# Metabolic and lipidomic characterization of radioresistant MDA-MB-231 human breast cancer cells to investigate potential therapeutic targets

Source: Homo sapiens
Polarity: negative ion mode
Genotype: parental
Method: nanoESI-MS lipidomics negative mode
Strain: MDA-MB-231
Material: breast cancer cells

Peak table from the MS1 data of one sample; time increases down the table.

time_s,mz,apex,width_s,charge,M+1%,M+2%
103,608.2,5.7e3,11,-,-,-
103,747.6,5.6e3,3,-,-,-
103,609.3,4.2e3,2,-,-,-
103,613.1,4.1e3,2,-,-,-
103,576.0,3.6e3,8,-,-,-
103,776.6,3.3e3,6,1,74,-
103,558.4,3.2e3,1,-,-,-
103,745.6,2.9e3,3,-,-,-
103,600.6,2.3e3,4,-,-,-
103,557.0,3.3e3,5,-,-,-
103,533.2,2.6e3,7,-,-,-
103,549.4,2.5e3,6,-,-,-
103,610.8,5.8e3,16,-,-,-
103,1066.5,3.4e3,17,-,-,-
103,617.3,3.3e3,3,-,-,-
103,632.5,3.2e3,21,-,-,-
103,569.2,2.9e3,3,-,-,-
103,819.7,2.7e3,2,1,78,-
104,511.1,4.6e3,3,-,-,-
104,567.3,3.6e3,2,-,-,-
104,631.9,2.6e3,2,-,-,-
104,1068.5,2.4e3,7,1,76,-
104,591.6,2.3e3,1,-,-,-
104,807.3,4.6e3,3,-,-,-
104,599.9,3.6e3,8,-,-,-
104,600.1,3.6e3,3,-,-,-
104,549.3,2.9e3,7,-,-,-
104,1065.7,2.7e3,9,-,-,-
104,842.5,2.4e3,3,-,-,-
104,790.4,4.2e3,3,-,-,-
104,560.4,4.0e3,1,-,-,-
104,587.9,3.9e3,9,-,-,-
104,761.8,3.5e3,2,-,-,-
104,1062.1,2.6e3,4,-,-,-
104,634.4,2.3e3,6,-,-,-
104,1012.3,2.2e3,2,1,69,-
104,758.4,4.4e3,11,-,-,-
104,1067.3,3.0e3,14,-,-,-
104,636.1,2.5e3,4,-,-,-
104,775.7,2.4e3,1,-,-,-
104,718.7,4.4e3,2,-,-,-
104,748.7,3.8e3,3,-,-,-
104,580.1,3.6e3,9,-,-,-
104,810.3,3.6e3,3,-,-,-
104,819.4,3.3e3,6,-,-,-
104,834.6,3.3e3,6,-,-,-
104,551.7,2.7e3,3,-,-,-
104,857.6,2.6e3,8,1,67,-
104,861.6,4.5e3,6,-,-,-
104,540.1,3.2e3,6,-,-,-
104,889.7,3.2e3,6,-,-,-
104,618.6,2.8e3,4,-,-,-
104,804.4,2.3e3,7,-,-,-
104,761.3,5.7e3,17,1,47,-
104,586.5,5.0e3,7,-,-,-
104,550.3,3.5e3,3,-,-,-
104,1067.1,3.1e3,13,-,-,-
105,539.1,5.1e3,4,-,-,-
105,835.6,5.0e3,6,-,-,-
105,565.8,3.9e3,1,-,-,-
105,551.0,3.1e3,5,-,-,-
105,857.6,2.8e3,6,-,-,-
105,619.0,2.7e3,12,-,-,-
105,722.6,2.3e3,7,-,-,-
105,593.7,5.7e3,1,-,-,-
105,862.8,2.5e3,3,-,-,-
105,612.0,4.9e3,7,-,-,-
105,591.2,3.9e3,14,-,-,-
105,864.6,3.6e3,4,1,61,-
105,569.2,3.2e3,4,-,-,-
105,716.6,2.6e3,5,-,-,-
105,484.2,2.4e3,3,-,-,-
105,640.8,2.2e3,4,-,-,-
105,833.5,3.3e3,7,-,-,-
105,611.4,4.7e3,3,-,-,-
105,580.5,3.2e3,5,-,-,-
105,783.7,3.0e3,3,-,-,-
105,810.3,2.8e3,3,-,-,-
105,534.7,5.0e3,1,-,-,-
105,576.1,3.9e3,8,-,-,-
105,790.4,3.8e3,5,-,-,-
105,597.4,3.8e3,4,-,-,-
105,749.6,2.9e3,9,-,-,-
105,758.7,2.9e3,7,-,-,-
105,1039.7,2.3e3,9,-,-,-
105,622.2,2.3e3,5,-,-,-
105,807.8,5.6e3,22,-,-,-
105,582.3,5.0e3,6,-,-,-
105,617.0,3.8e3,3,-,-,-
105,775.6,3.3e3,7,-,-,-
105,577.2,3.0e3,6,-,-,-
105,1042.0,2.8e3,23,-,-,-
105,610.0,5.4e3,6,-,-,-
105,818.7,3.5e3,3,-,-,-
105,581.1,3.5e3,9,-,-,-
105,626.1,3.3e3,10,-,-,-
105,557.9,3.3e3,4,-,-,-
105,1065.3,2.4e3,9,-,-,-
105,873.6,2.3e3,2,-,-,-
106,615.9,5.7e3,5,-,-,-
106,591.1,3.1e3,10,-,-,-
106,838.6,2.8e3,10,-,-,-
106,750.6,2.5e3,5,1,43,-
106,624.3,2.3e3,7,-,-,-
106,581.5,2.3e3,2,-,-,-
106,1038.7,2.3e3,2,-,-,-
106,638.3,2.2e3,8,-,-,-
106,618.2,3.2e3,7,-,-,-
106,1067.2,3.1e3,8,-,-,-
106,862.6,2.8e3,10,-,-,-
106,591.8,2.5e3,1,-,-,-
106,510.5,2.3e3,3,-,-,-
106,578.2,5.4e3,3,-,-,-
106,595.1,5.1e3,6,-,-,-
106,583.3,5.0e3,12,-,-,-
106,612.3,3.9e3,2,-,-,-
106,784.2,3.7e3,10,-,-,-
106,559.5,3.4e3,4,-,-,-
106,540.2,3.0e3,7,-,-,-
106,844.4,3.0e3,4,-,-,-
106,634.1,2.9e3,7,-,-,-
106,639.5,2.9e3,16,-,-,-
106,606.3,3.0e3,10,-,-,-
106,1053.4,2.4e3,1,-,-,-
106,484.1,2.4e3,9,-,-,-
106,776.5,3.2e3,8,-,-,-
106,782.1,2.5e3,1,-,-,-
106,886.6,5.5e3,4,-,-,-
106,748.6,5.1e3,8,-,-,-
106,608.2,4.2e3,1,-,-,-
106,615.5,4.0e3,3,-,-,-
106,576.5,3.0e3,2,-,-,-
106,1063.4,2.3e3,14,-,-,-
106,807.9,5.5e3,7,-,-,-
106,718.6,5.3e3,2,-,-,-
106,757.9,4.1e3,7,-,-,-
106,834.5,3.3e3,5,-,-,-
106,834.2,2.7e3,1,-,-,-
107,886.7,5.0e3,7,-,-,-
107,836.4,3.8e3,3,1,68,-
107,819.4,2.8e3,5,-,-,-
107,883.6,2.8e3,5,-,-,-
107,1086.9,2.3e3,6,-,-,-
107,1038.2,2.2e3,7,-,-,-
107,863.7,5.4e3,2,1,68,-
107,583.8,4.7e3,4,-,-,-
107,1066.6,3.0e3,6,-,-,-
107,774.5,2.7e3,7,-,-,-
107,1040.7,2.5e3,2,-,-,-
107,509.3,3.9e3,4,-,-,-
107,640.0,3.5e3,13,-,-,-
107,791.4,2.8e3,4,-,-,-
107,630.3,2.5e3,9,-,-,-
107,590.3,3.9e3,3,-,-,-
107,762.0,2.9e3,4,-,-,-
107,552.5,2.8e3,3,-,-,-
107,721.5,2.4e3,11,-,-,-
107,625.6,2.4e3,1,-,-,-
107,789.8,4.2e3,2,-,-,-
107,618.1,3.4e3,10,-,-,-
107,600.1,3.0e3,2,-,-,-
107,834.1,2.6e3,2,-,-,-
107,1087.8,2.3e3,13,1,73,-
107,845.3,2.3e3,2,-,-,-
107,568.3,5.4e3,2,-,-,-
107,609.3,4.2e3,3,-,-,-
107,835.8,4.2e3,1,-,-,-
107,632.4,3.5e3,8,1,65,-
107,540.1,2.7e3,6,-,-,-
107,806.0,2.6e3,4,-,-,-
107,581.2,2.6e3,4,-,-,-
107,716.6,2.3e3,2,1,60,-
107,565.7,5.7e3,4,-,-,-
107,592.2,5.0e3,5,-,-,-
107,808.8,4.0e3,8,-,-,-
107,592.5,3.9e3,2,-,-,-
107,550.1,3.6e3,7,-,-,-
107,550.0,3.4e3,10,-,-,-
107,1064.6,3.2e3,3,1,83,-
107,540.0,2.9e3,6,-,-,-
107,832.4,2.7e3,6,-,-,-
107,576.7,2.6e3,1,-,-,-
107,623.1,2.2e3,8,-,-,-
107,582.3,4.9e3,12,-,-,-
107,818.4,4.8e3,10,-,-,-
107,566.8,3.6e3,3,-,-,-
107,593.2,3.5e3,5,-,-,-
107,838.5,2.5e3,13,-,-,-
107,890.5,2.5e3,2,-,-,-
107,606.0,2.4e3,3,-,-,-
107,635.1,2.2e3,2,-,-,-
108,509.1,5.7e3,10,-,-,-
108,536.3,5.1e3,1,-,-,-
108,567.1,4.4e3,6,-,-,-
108,593.3,3.7e3,5,-,-,-
108,560.1,3.7e3,7,-,-,-
108,888.6,3.4e3,4,1,69,-
108,810.7,3.0e3,5,-,-,-
108,775.5,2.5e3,6,-,-,-
108,1092.7,2.5e3,1,-,-,-
